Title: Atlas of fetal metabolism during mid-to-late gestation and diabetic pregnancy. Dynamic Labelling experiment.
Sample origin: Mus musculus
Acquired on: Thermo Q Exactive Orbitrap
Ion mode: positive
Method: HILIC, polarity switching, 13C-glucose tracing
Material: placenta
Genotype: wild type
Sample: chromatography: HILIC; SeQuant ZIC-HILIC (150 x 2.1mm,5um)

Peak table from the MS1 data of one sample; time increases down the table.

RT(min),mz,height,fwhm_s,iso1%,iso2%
9.64,130.086,5.4e4,20,-,-
9.64,426.990,5.3e4,23,-,-
9.64,366.096,4.9e4,20,-,-
9.64,177.050,3.2e4,17,-,-
9.64,611.024,2.9e4,23,-,-
9.64,265.008,2.2e4,19,-,-
9.64,318.176,2.1e4,13,-,-
9.64,386.231,2.1e4,13,-,-
9.64,158.027,1.7e4,17,-,-
9.64,130.123,1.5e4,20,-,-
9.64,118.065,1.3e4,356,-,-
9.64,665.037,1.1e4,19,-,-
9.64,159.040,9.2e3,17,-,-
9.64,146.027,6.7e3,17,-,-
9.64,180.087,6.1e3,57,-,-
9.64,181.008,5.4e3,17,-,-
9.69,152.057,9.8e4,23,-,-
9.69,359.084,6.0e4,20,-,-
9.69,405.161,4.8e4,17,-,-
9.69,617.947,3.8e4,29,-,-
9.69,618.072,3.2e4,33,-,-
9.69,618.198,2.7e4,23,-,-
9.69,617.821,2.3e4,33,66,-
9.69,706.224,1.9e4,39,-,-
9.69,274.014,1.6e4,20,-,-
9.69,472.164,1.3e4,13,-,-
9.69,706.511,1.1e4,33,-,-
9.69,796.212,1.1e4,13,-,-
9.69,247.093,9.0e3,36,-,-
9.69,121.966,8.1e3,64,-,-
9.69,319.161,8.0e3,17,-,-
9.69,84.081,8.0e3,57,-,-
9.69,166.086,6.6e3,16,-,-
9.69,131.162,5.8e3,57,-,-
9.75,221.149,6.7e4,13,-,-
9.75,100.112,5.7e4,27,-,-
9.75,681.211,5.4e4,34,-,-
9.75,386.046,5.2e4,20,-,-
9.75,199.032,4.0e4,13,-,-
9.75,706.368,2.1e4,33,-,-
9.75,892.288,1.9e4,27,36,-
9.75,538.082,1.9e4,17,-,-
9.75,794.578,1.8e4,36,-,-
9.75,602.142,1.5e4,17,-,-
9.75,157.097,8.8e3,193,-,-
9.75,83.086,8.7e3,20,-,-
9.75,794.076,7.7e3,27,-,-
9.75,410.086,6.7e3,14,-,-
9.75,424.038,6.3e3,17,-,-
9.75,240.170,6.2e3,41,-,-
9.81,449.076,1.0e5,17,15,-
9.81,207.005,5.7e4,20,-,-
9.81,681.354,4.2e4,34,-,-
9.81,298.052,4.1e4,20,-,-
9.81,375.114,4.0e4,20,-,-
9.81,680.924,3.9e4,34,-,-
9.81,596.060,3.4e4,40,-,-
9.81,596.185,3.3e4,40,-,-
9.81,595.935,3.0e4,36,67,-
9.81,681.497,2.8e4,27,-,-
9.81,334.124,2.3e4,20,-,-
9.81,278.063,2.2e4,17,-,-
9.81,794.411,2.1e4,37,-,-
9.81,680.781,1.9e4,36,31,-
9.81,319.113,1.5e4,17,-,-
9.81,521.065,1.5e4,14,-,-
9.81,341.095,1.2e4,14,-,-
9.81,465.050,1.2e4,14,-,-
9.81,594.810,1.1e4,43,-,-
9.81,339.013,1.1e4,28,-,-
9.81,362.118,1.1e4,14,-,-
9.81,402.055,1.0e4,14,-,-
9.81,370.073,1.0e4,14,-,-
9.81,471.058,9.3e3,14,-,-
9.81,300.891,8.0e3,31,-,-
9.81,152.070,4.6e3,31,-,-
9.86,290.145,8.2e4,17,-,-
9.86,262.139,6.6e4,14,-,-
9.86,681.068,4.9e4,40,-,-
9.86,305.000,3.5e4,21,-,-
9.86,145.097,3.1e4,28,-,-
9.86,596.310,3.1e4,30,-,-
9.86,265.056,3.0e4,31,-,-
9.86,298.992,2.4e4,17,-,-
9.86,360.995,2.2e4,24,-,-
9.86,219.134,2.0e4,20,-,-
9.86,484.275,1.8e4,17,-,-
9.86,595.809,1.7e4,20,-,-
9.86,140.011,1.7e4,24,-,-
9.86,494.105,1.7e4,17,-,-
9.86,953.094,1.1e4,27,-,-
9.86,302.993,8.6e3,14,-,-
9.86,202.958,7.5e3,34,-,-
9.86,364.134,7.3e3,14,-,-
9.86,673.297,6.9e3,17,-,-
9.92,206.152,9.9e4,21,22,-
9.92,744.081,6.5e4,21,28,-
9.92,203.140,1.5e4,14,-,-
9.92,794.244,1.4e4,37,97,-
9.92,158.129,1.3e4,14,-,-
